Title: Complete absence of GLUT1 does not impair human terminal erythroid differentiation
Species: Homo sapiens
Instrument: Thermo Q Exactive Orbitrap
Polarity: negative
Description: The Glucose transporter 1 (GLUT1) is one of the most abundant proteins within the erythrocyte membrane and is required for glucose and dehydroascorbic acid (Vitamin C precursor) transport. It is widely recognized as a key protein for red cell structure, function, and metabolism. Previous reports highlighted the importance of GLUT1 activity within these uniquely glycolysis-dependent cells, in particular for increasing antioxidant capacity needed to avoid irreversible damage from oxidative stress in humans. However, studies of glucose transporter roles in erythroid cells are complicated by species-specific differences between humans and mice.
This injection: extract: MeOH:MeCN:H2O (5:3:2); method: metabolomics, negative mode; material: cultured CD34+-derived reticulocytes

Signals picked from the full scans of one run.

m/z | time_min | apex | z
262.8717 | 0.93 | 6.5e3 | -
160.9483 | 0.93 | 6.4e3 | -
191.0189 | 0.93 | 6.1e3 | -
278.8456 | 0.93 | 5.1e3 | -
312.8934 | 0.93 | 4.8e3 | -
252.8959 | 0.93 | 4.5e3 | -
198.0400 | 0.93 | 4.3e3 | -
76.9574 | 0.93 | 4.2e3 | -
272.9581 | 0.93 | 4.1e3 | -
184.9251 | 0.93 | 3.5e3 | -
182.9223 | 0.93 | 3.0e3 | -
182.9094 | 0.93 | 2.7e3 | -
381.0116 | 0.93 | 2.7e3 | -
159.0652 | 0.93 | 2.4e3 | -
302.0517 | 0.93 | 2.3e3 | -
214.8708 | 0.93 | 2.2e3 | -
394.8387 | 0.93 | 2.2e3 | -
208.9262 | 0.93 | 2.1e3 | -
144.9741 | 0.93 | 2.0e3 | -
102.9612 | 0.93 | 1.9e3 | -
211.0395 | 0.93 | 1.9e3 | -
162.9670 | 0.94 | 1.6e4 | -
204.9126 | 0.94 | 1.3e4 | -
288.8746 | 0.94 | 1.2e4 | -
116.9581 | 0.94 | 8.3e3 | -
118.9503 | 0.94 | 4.2e3 | -
189.0160 | 0.94 | 4.2e3 | -
370.8777 | 0.94 | 3.9e3 | -
318.8382 | 0.94 | 3.4e3 | -
161.0992 | 0.94 | 2.8e3 | -
216.8628 | 0.94 | 2.8e3 | -
135.9196 | 0.94 | 2.7e3 | -
290.8726 | 0.94 | 1.8e3 | -
198.8918 | 0.94 | 1.8e3 | -
260.0767 | 0.94 | 1.8e3 | -
360.8490 | 0.94 | 1.5e3 | -
505.9882 | 0.95 | 6.8e3 | -
304.8485 | 0.95 | 5.6e3 | -
134.9717 | 0.95 | 4.1e3 | -
158.9690 | 0.95 | 3.5e3 | -
328.8672 | 0.95 | 4.9e3 | -
410.8126 | 0.96 | 2.5e3 | -
154.9950 | 0.96 | 1.6e3 | -
222.8714 | 0.97 | 4.8e3 | -
199.0967 | 0.97 | 1.5e3 | -
134.9243 | 0.98 | 5.2e3 | -
318.8642 | 0.98 | 2.8e3 | -
238.8764 | 0.98 | 2.5e3 | -
324.9143 | 0.98 | 1.9e3 | -
91.0275 | 0.98 | 1.8e3 | -
730.1796 | 0.98 | 1.4e3 | -
302.8902 | 0.99 | 5.4e3 | -
219.0770 | 0.99 | 3.9e3 | -
302.8644 | 0.99 | 3.0e3 | -
134.9422 | 0.99 | 2.8e3 | -
115.0499 | 0.99 | 2.3e3 | -
125.0595 | 0.99 | 1.3e3 | -
260.8796 | 1.00 | 9.1e3 | -
382.8180 | 1.00 | 3.9e3 | -
222.8849 | 1.00 | 2.7e3 | -
133.0129 | 1.00 | 2.3e3 | -
174.0010 | 1.00 | 1.8e3 | -
220.9441 | 1.01 | 1.0e4 | -
342.8254 | 1.01 | 4.0e3 | -
200.9232 | 1.01 | 3.5e3 | -
581.1400 | 1.01 | 2.1e3 | -
449.0433 | 1.01 | 1.7e3 | -
667.1411 | 1.01 | 1.7e3 | -
424.8283 | 1.01 | 1.7e3 | -
400.7844 | 1.01 | 1.3e3 | -
236.8609 | 1.01 | 5.0e3 | -
134.9716 | 1.01 | 3.9e3 | -
366.8441 | 1.01 | 3.8e3 | -
172.0222 | 1.01 | 2.3e3 | -
240.9163 | 1.01 | 1.3e3 | -
87.0436 | 1.02 | 1.8e3 | -
262.8780 | 1.02 | 1.6e3 | -
242.9433 | 1.03 | 2.9e3 | -
90.0082 | 1.03 | 2.6e3 | -
334.8125 | 1.03 | 2.3e3 | -
91.0277 | 1.03 | 1.8e3 | -
296.9193 | 1.03 | 1.7e3 | -
232.9442 | 1.04 | 2.2e3 | -
123.0550 | 1.04 | 1.3e3 | -
220.8867 | 1.05 | 1.5e4 | -
134.9716 | 1.05 | 5.4e3 | -
326.8515 | 1.05 | 5.2e3 | -
188.9385 | 1.05 | 4.4e3 | -
342.8828 | 1.05 | 4.0e3 | -
214.9482 | 1.05 | 3.7e3 | -
176.9350 | 1.05 | 2.4e3 | -
145.0495 | 1.05 | 2.0e3 | -
197.0035 | 1.05 | 2.0e3 | -
412.8285 | 1.05 | 1.9e3 | -
378.8651 | 1.05 | 1.7e3 | -
200.8890 | 1.05 | 1.4e3 | -
276.8536 | 1.06 | 3.9e3 | -
326.9089 | 1.06 | 3.2e3 | -
208.9262 | 1.06 | 2.8e3 | -
408.8542 | 1.06 | 2.6e3 | -
448.7896 | 1.06 | 2.3e3 | -
683.1721 | 1.06 | 2.0e3 | -
177.9849 | 1.06 | 1.8e3 | -
268.9421 | 1.06 | 1.3e3 | -
286.9341 | 1.06 | 4.6e3 | -
159.9381 | 1.06 | 1.9e3 | -
146.9600 | 1.07 | 2.2e4 | -
432.8155 | 1.07 | 2.1e3 | -
305.1973 | 1.07 | 1.8e3 | -
299.0439 | 1.07 | 1.2e3 | -
74.9914 | 1.08 | 1.7e3 | -
334.8961 | 1.09 | 1.7e3 | -
154.8833 | 1.10 | 2.3e3 | -
132.9450 | 1.12 | 4.8e3 | -
172.0222 | 1.12 | 2.1e3 | -
360.8490 | 1.12 | 1.8e3 | -
320.8804 | 1.12 | 1.3e3 | -
244.9055 | 1.13 | 1.0e4 | -
236.9178 | 1.13 | 4.1e3 | -
213.0551 | 1.13 | 1.8e3 | -
282.9150 | 1.13 | 1.7e3 | -
310.9102 | 1.13 | 1.6e3 | -
212.9780 | 1.13 | 1.5e3 | -
296.8943 | 1.13 | 1.4e3 | -
264.8690 | 1.13 | 1.4e3 | -
164.0706 | 1.14 | 3.2e4 | -
178.9330 | 1.14 | 1.1e4 | -
100.9841 | 1.14 | 6.4e3 | -
121.9426 | 1.14 | 2.5e3 | -
147.0439 | 1.14 | 2.4e3 | -
242.9794 | 1.14 | 2.0e3 | -
202.0254 | 1.14 | 2.0e3 | -
246.9212 | 1.14 | 1.9e3 | -
214.8707 | 1.14 | 1.8e3 | -
246.0745 | 1.14 | 1.8e3 | -
252.9253 | 1.14 | 1.8e3 | -
240.9454 | 1.14 | 1.8e3 | -
346.0559 | 1.14 | 1.6e3 | -
156.0655 | 1.14 | 1.5e3 | -
114.0546 | 1.14 | 1.4e3 | -
115.9193 | 1.15 | 1.7e4 | -
114.9326 | 1.15 | 1.3e4 | -
99.9242 | 1.15 | 4.1e3 | -
310.8778 | 1.15 | 3.0e3 | -
72.9681 | 1.15 | 2.9e3 | -
296.9515 | 1.15 | 2.1e3 | -
294.8767 | 1.15 | 1.8e3 | -
246.8976 | 1.15 | 1.7e3 | -
162.9388 | 1.15 | 1.7e3 | -
302.9473 | 1.15 | 1.5e3 | -
300.1816 | 1.16 | 3.1e3 | -
180.9511 | 1.16 | 3.0e3 | -
176.9350 | 1.16 | 2.7e3 | -
163.0602 | 1.16 | 1.6e3 | -
384.8104 | 1.16 | 1.5e3 | -
164.9624 | 1.16 | 1.4e3 | -
84.9891 | 1.17 | 4.0e4 | -
134.9717 | 1.17 | 5.5e3 | -
138.9402 | 1.17 | 4.5e3 | -
122.9662 | 1.17 | 3.5e3 | -
165.0739 | 1.17 | 3.2e3 | -
144.9222 | 1.17 | 2.4e3 | -
168.9883 | 1.17 | 2.2e3 | -
161.0345 | 1.17 | 2.1e3 | -
95.9842 | 1.17 | 2.0e3 | -
143.0337 | 1.17 | 1.9e3 | -
244.9631 | 1.17 | 1.4e3 | -
232.0587 | 1.18 | 3.9e3 | -
286.9163 | 1.18 | 6.2e3 | -
246.9809 | 1.18 | 3.5e3 | -
214.9391 | 1.18 | 3.3e3 | -
127.0387 | 1.18 | 2.4e3 | -
186.0632 | 1.18 | 2.4e3 | -
211.0394 | 1.18 | 2.3e3 | -
216.9279 | 1.18 | 2.0e3 | -
284.8983 | 1.18 | 1.8e3 | -
224.0319 | 1.18 | 1.8e3 | -
125.0230 | 1.18 | 1.7e3 | -
117.9534 | 1.18 | 1.6e3 | -
294.9038 | 1.18 | 1.2e3 | -
118.9294 | 1.19 | 4.1e3 | -
239.8710 | 1.20 | 1.7e3 | -
144.9734 | 1.20 | 1.5e3 | -
320.0623 | 1.20 | 1.3e3 | -
307.1121 | 1.21 | 3.0e3 | -
192.9573 | 1.21 | 2.9e3 | -
118.9293 | 1.21 | 2.7e3 | -
236.8871 | 1.21 | 1.9e3 | -
156.9538 | 1.21 | 1.8e3 | -
252.9254 | 1.21 | 1.4e3 | -
96.9747 | 1.23 | 2.4e3 | -
254.8745 | 1.24 | 2.4e3 | -
113.0593 | 1.24 | 1.6e3 | -
216.0172 | 1.24 | 1.5e3 | -
200.9686 | 1.24 | 1.5e3 | -
222.9146 | 1.24 | 1.4e3 | -
84.9891 | 1.25 | 2.8e4 | -
156.0655 | 1.25 | 2.7e3 | -
172.9280 | 1.25 | 2.5e3 | -
82.0282 | 1.25 | 2.4e3 | -
238.8887 | 1.25 | 2.2e3 | -
154.0610 | 1.25 | 1.6e3 | -
173.9565 | 1.25 | 1.4e3 | -
101.0593 | 1.26 | 1.2e4 | -
161.8929 | 1.26 | 6.7e3 | -
350.8703 | 1.26 | 2.3e3 | -
284.2675 | 1.26 | 2.3e3 | -
216.8531 | 1.26 | 1.9e3 | -
108.0203 | 1.26 | 1.6e3 | -
358.8574 | 1.26 | 1.4e3 | -
508.1219 | 1.26 | 1.2e3 | -
114.9326 | 1.27 | 1.3e4 | -
68.0126 | 1.27 | 6.4e3 | -
118.9254 | 1.27 | 5.3e3 | -
86.0232 | 1.27 | 4.4e3 | -
132.9447 | 1.27 | 2.9e3 | -
125.0343 | 1.27 | 2.9e3 | -
113.0342 | 1.27 | 2.2e3 | -
148.9486 | 1.27 | 2.0e3 | -
119.0336 | 1.27 | 1.7e3 | -
91.0281 | 1.27 | 1.6e3 | -
153.0909 | 1.27 | 1.4e3 | -
108.0440 | 1.27 | 1.2e3 | -
194.8761 | 1.28 | 2.5e3 | -
324.8897 | 1.28 | 2.2e3 | -
186.9381 | 1.28 | 1.4e3 | -
507.1212 | 1.29 | 3.9e3 | -
178.9020 | 1.29 | 3.0e3 | -
284.8983 | 1.29 | 1.4e3 | -
191.1070 | 1.29 | 1.4e3 | -
145.0314 | 1.29 | 1.4e3 | -
522.0827 | 1.30 | 1.9e3 | -
804.1062 | 1.30 | 1.6e3 | -
266.8840 | 1.30 | 1.4e3 | -
84.9891 | 1.30 | 3.0e4 | -
137.0343 | 1.30 | 2.3e3 | -
280.8993 | 1.30 | 2.1e3 | -
581.1401 | 1.30 | 2.0e3 | -
304.9642 | 1.30 | 1.8e3 | -
641.1262 | 1.30 | 1.7e3 | -
246.8976 | 1.30 | 1.7e3 | -
147.0269 | 1.30 | 1.7e3 | -
252.9253 | 1.30 | 1.7e3 | -
132.9451 | 1.31 | 3.0e3 | -
241.1806 | 1.31 | 2.2e3 | -
83.0487 | 1.31 | 2.1e3 | -
236.8701 | 1.31 | 1.9e3 | -
684.1729 | 1.31 | 1.8e3 | -
200.9540 | 1.31 | 1.6e3 | -
147.9634 | 1.31 | 1.5e3 | -
299.0441 | 1.31 | 1.5e3 | -
126.9037 | 1.31 | 1.5e3 | -
228.2046 | 1.31 | 1.4e3 | -
208.0609 | 1.31 | 1.2e3 | -
88.9865 | 1.31 | 1.2e3 | -
167.0366 | 1.32 | 5.7e3 | -
163.0390 | 1.32 | 1.8e3 | -
215.0323 | 1.32 | 1.7e3 | -
155.0702 | 1.33 | 2.8e3 | -
183.1017 | 1.33 | 2.3e3 | -
154.8833 | 1.33 | 2.1e3 | -
197.0037 | 1.33 | 2.0e3 | -
74.9892 | 1.33 | 1.6e3 | -
112.0026 | 1.33 | 1.5e3 | -
156.8937 | 1.34 | 9.4e3 | -
315.0754 | 1.34 | 3.8e3 | -
99.0185 | 1.34 | 2.4e3 | -
241.0623 | 1.34 | 1.3e3 | -
91.0205 | 1.35 | 1.1e4 | -
78.9173 | 1.35 | 5.9e3 | -
746.1386 | 1.35 | 3.7e3 | -
177.9850 | 1.35 | 2.9e3 | -
93.0331 | 1.35 | 2.4e3 | -
597.0987 | 1.35 | 2.1e3 | -
111.0437 | 1.35 | 1.7e3 | -
220.9648 | 1.35 | 1.7e3 | -
146.0446 | 1.35 | 1.6e3 | -
655.1594 | 1.35 | 2.3e3 | -
667.1413 | 1.35 | 1.9e3 | -
115.0499 | 1.35 | 1.9e3 | -
224.0320 | 1.35 | 1.8e3 | -
134.9242 | 1.35 | 1.7e3 | -
803.1063 | 1.35 | 1.7e3 | -
351.2029 | 1.35 | 1.6e3 | -
731.1771 | 1.36 | 1.7e3 | -
220.9182 | 1.36 | 1.6e3 | -
97.0392 | 1.36 | 1.5e3 | -
141.0697 | 1.36 | 1.3e3 | -
84.9891 | 1.37 | 2.7e4 | -
134.9591 | 1.37 | 2.3e3 | -
266.9411 | 1.37 | 1.8e3 | -
91.0280 | 1.37 | 1.8e3 | -
463.1132 | 1.37 | 1.4e3 | -
527.9701 | 1.37 | 1.3e3 | -
137.0231 | 1.38 | 4.4e4 | 1
596.1012 | 1.38 | 2.5e3 | -
238.9538 | 1.38 | 2.2e3 | -
671.0997 | 1.38 | 1.7e3 | -
125.0958 | 1.38 | 1.4e3 | -
144.0735 | 1.39 | 1.8e3 | -
160.8916 | 1.40 | 1.1e4 | -
220.9131 | 1.40 | 2.5e3 | -
199.0969 | 1.40 | 1.4e3 | -
256.9198 | 1.40 | 1.2e3 | -
238.8698 | 1.41 | 3.5e3 | -
145.0494 | 1.41 | 2.2e3 | -
640.1287 | 1.41 | 2.1e3 | -
192.9106 | 1.41 | 1.8e3 | -
162.8923 | 1.41 | 1.4e4 | -
134.9718 | 1.41 | 7.2e3 | -
158.8920 | 1.41 | 6.0e3 | -
168.9097 | 1.41 | 2.5e3 | -
96.0075 | 1.41 | 2.3e3 | -
123.0550 | 1.41 | 1.7e3 | -
200.1729 | 1.41 | 1.4e3 | -
150.9369 | 1.42 | 1.9e3 | -
163.0602 | 1.42 | 1.9e3 | -
196.8683 | 1.42 | 1.7e3 | -
252.9253 | 1.42 | 1.7e3 | -
184.9372 | 1.43 | 1.6e3 | -
172.0223 | 1.44 | 2.0e3 | -
747.1379 | 1.44 | 1.6e3 | -
198.9533 | 1.44 | 1.5e3 | -
280.8996 | 1.44 | 1.4e3 | -
228.0298 | 1.44 | 1.2e3 | -
683.1725 | 1.45 | 2.3e3 | -
238.8889 | 1.45 | 2.2e3 | -
305.1974 | 1.45 | 2.1e3 | -
134.0235 | 1.45 | 1.4e3 | -
234.8718 | 1.46 | 2.5e3 | -
115.0750 | 1.47 | 1.3e4 | -
108.9002 | 1.47 | 2.2e3 | -
156.9975 | 1.47 | 1.5e3 | -
150.9614 | 1.47 | 1.4e3 | -
597.0993 | 1.47 | 2.5e3 | -
270.9424 | 1.47 | 2.5e3 | -
192.0658 | 1.47 | 2.2e3 | -
95.9842 | 1.47 | 1.8e3 | -
178.8874 | 1.47 | 1.7e3 | -
250.1446 | 1.47 | 1.6e3 | -
164.9770 | 1.47 | 1.6e3 | -
241.0624 | 1.47 | 1.5e3 | -
172.8850 | 1.47 | 1.5e3 | -
228.9314 | 1.48 | 6.0e3 | -
237.8708 | 1.48 | 2.9e3 | -
182.9223 | 1.48 | 2.3e3 | -
222.9146 | 1.48 | 2.1e3 | -
96.9759 | 1.48 | 2.0e3 | -
173.9971 | 1.48 | 1.9e3 | -
196.9428 | 1.48 | 1.8e3 | -
227.1649 | 1.48 | 1.2e3 | -
260.8486 | 1.49 | 3.0e3 | -
266.9410 | 1.49 | 1.9e3 | -
244.8746 | 1.49 | 1.6e3 | -
160.0146 | 1.49 | 1.5e3 | -
149.0709 | 1.49 | 1.5e3 | -
173.9565 | 1.49 | 1.4e3 | -
162.9590 | 1.50 | 1.3e4 | -
90.9698 | 1.50 | 1.1e4 | -
164.8944 | 1.50 | 5.6e3 | -
74.9922 | 1.50 | 5.5e3 | -
208.0609 | 1.50 | 5.2e3 | -
156.9420 | 1.50 | 2.6e3 | -
161.0345 | 1.50 | 2.5e3 | -
155.0006 | 1.50 | 2.5e3 | -
171.0110 | 1.50 | 2.2e3 | -
147.0268 | 1.50 | 2.1e3 | -
160.9483 | 1.50 | 1.5e3 | -
211.1333 | 1.50 | 1.5e3 | -
234.9808 | 1.50 | 1.3e3 | -
159.8928 | 1.51 | 9.1e3 | -
132.8988 | 1.51 | 7.3e3 | -
152.9699 | 1.51 | 2.5e3 | -
180.9571 | 1.51 | 2.4e3 | -
242.8725 | 1.51 | 1.9e3 | -
186.9528 | 1.51 | 1.7e3 | -
108.9003 | 1.51 | 1.7e3 | -
166.0499 | 1.51 | 1.6e3 | -
246.8977 | 1.51 | 1.6e3 | -
172.0223 | 1.51 | 1.4e3 | -
204.9699 | 1.52 | 8.3e3 | -
118.8983 | 1.52 | 5.4e3 | -
150.9462 | 1.52 | 4.5e3 | -
141.0181 | 1.52 | 2.1e3 | -
156.9980 | 1.52 | 2.0e3 | -
98.9704 | 1.52 | 1.9e3 | -
156.9538 | 1.52 | 1.7e3 | -
116.0703 | 1.52 | 1.7e3 | -
182.9878 | 1.52 | 1.7e3 | -
92.9998 | 1.52 | 1.7e3 | -
135.9197 | 1.52 | 1.2e3 | -
150.8884 | 1.53 | 1.1e4 | -
747.1366 | 1.53 | 1.9e3 | -
445.0846 | 1.53 | 1.8e3 | -
236.8700 | 1.53 | 1.7e3 | -
200.8803 | 1.53 | 1.3e3 | -
236.9918 | 1.54 | 4.6e3 | -
730.1789 | 1.54 | 2.6e3 | -
144.0654 | 1.54 | 1.3e3 | -
641.1267 | 1.55 | 1.7e3 | -
